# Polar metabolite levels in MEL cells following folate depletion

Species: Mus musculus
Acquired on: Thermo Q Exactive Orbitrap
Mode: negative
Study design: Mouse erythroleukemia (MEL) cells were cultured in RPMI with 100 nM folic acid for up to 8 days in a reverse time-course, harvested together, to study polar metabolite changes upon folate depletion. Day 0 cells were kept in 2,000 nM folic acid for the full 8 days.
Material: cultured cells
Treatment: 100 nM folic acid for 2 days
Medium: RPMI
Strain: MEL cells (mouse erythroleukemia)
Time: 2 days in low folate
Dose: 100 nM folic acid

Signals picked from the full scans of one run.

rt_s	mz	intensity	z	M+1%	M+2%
317	372.972	2.1e5	-	-	-
317	256.971	1.6e5	-	-	-
317	84.951	9.6e4	-	-	-
317	94.951	3.4e4	-	-	-
317	159.103	3.2e4	-	-	-
317	199.062	3.1e4	-	-	-
317	272.884	3.0e4	-	-	-
317	140.072	3.0e4	-	-	-
317	385.094	2.9e4	-	-	-
318	156.944	8.8e4	-	-	-
318	371.976	6.0e4	-	-	-
318	182.989	3.0e4	-	-	-
318	180.016	3.0e4	-	-	-
318	207.140	3.0e4	-	-	-
318	160.970	2.9e4	-	-	-
320	188.940	3.3e5	-	-	-
320	178.051	2.9e5	-	-	-
320	166.958	1.8e5	-	-	-
320	91.040	1.7e5	-	-	-
320	184.968	1.3e5	-	-	-
320	206.047	8.3e4	-	-	-
320	94.984	7.2e4	-	-	-
320	162.961	5.8e4	-	-	-
320	252.995	3.3e4	-	-	-
321	121.030	2.1e5	-	-	-
321	140.048	9.2e4	-	-	-
321	100.041	4.8e4	-	-	-
321	220.179	3.2e4	-	-	-
322	116.929	3.2e5	-	-	-
322	467.195	2.6e4	-	-	-
324	89.021	2.2e5	-	-	-
324	140.966	6.2e4	-	-	-
324	166.023	5.3e4	-	-	-
324	250.145	3.6e4	-	-	-
324	234.150	3.5e4	-	-	-
324	311.151	3.2e4	-	-	-
324	175.062	3.2e4	-	-	-
325	130.082	1.6e5	-	-	-
325	94.993	9.7e4	-	-	-
327	99.009	5.3e5	-	-	-
327	130.083	1.3e5	-	-	-
327	88.996	1.3e5	-	-	-
327	321.212	5.1e4	-	-	-
327	146.966	4.8e4	-	-	-
327	192.043	4.6e4	-	-	-
327	307.196	4.5e4	-	-	-
327	191.029	4.1e4	-	-	-
327	225.150	3.7e4	-	-	-
327	207.078	3.1e4	-	-	-
328	128.036	5.4e5	-	-	-
328	126.020	9.0e4	-	-	-
328	188.078	4.2e4	-	-	-
328	373.972	3.7e4	-	-	-
328	227.130	3.2e4	-	-	-
328	107.934	3.0e4	-	-	-
328	164.036	2.7e4	-	-	-
328	154.960	2.6e4	-	-	-
330	232.925	5.0e5	-	-	-
330	83.014	2.2e5	-	-	-
330	131.085	1.4e5	-	-	-
330	178.018	6.2e4	-	-	-
330	112.041	5.4e4	-	-	-
331	96.978	4.1e5	-	-	-
331	250.040	1.3e5	-	-	-
331	245.048	1.3e5	-	-	-
331	314.031	9.2e4	-	-	-
331	347.044	8.6e4	-	-	-
331	269.027	8.3e4	-	-	-
331	261.006	7.7e4	-	-	-
331	222.045	4.3e4	-	-	-
331	283.165	4.3e4	-	-	-
331	251.004	4.2e4	-	-	-
333	293.998	3.0e5	-	-	-
333	89.047	2.1e5	-	-	-
333	103.040	9.2e4	-	-	-
333	170.081	6.5e4	-	-	-
333	208.078	4.8e4	-	-	-
333	196.011	4.6e4	-	-	-
333	170.102	3.4e4	-	-	-
334	114.936	9.8e4	-	-	-
334	328.046	9.5e4	-	-	-
334	304.105	7.3e4	-	-	-
334	158.083	6.6e4	-	-	-
334	139.109	4.8e4	-	-	-
334	89.014	4.8e4	-	-	-
335	136.102	2.7e5	-	-	-
335	193.072	2.6e5	-	-	-
335	130.093	2.4e5	-	-	-
335	89.003	1.7e5	-	-	-
335	130.138	7.0e4	-	-	-
335	145.034	4.6e4	-	-	-
335	274.021	4.1e4	-	-	-
335	99.020	4.0e4	-	-	-
335	313.005	3.8e4	-	-	-
335	385.094	3.8e4	-	-	-
337	146.046	1.1e5	-	-	-
337	170.997	1.1e5	-	-	-
337	74.994	6.8e4	-	-	-
337	136.108	5.2e4	-	-	-
337	320.086	4.9e4	-	-	-
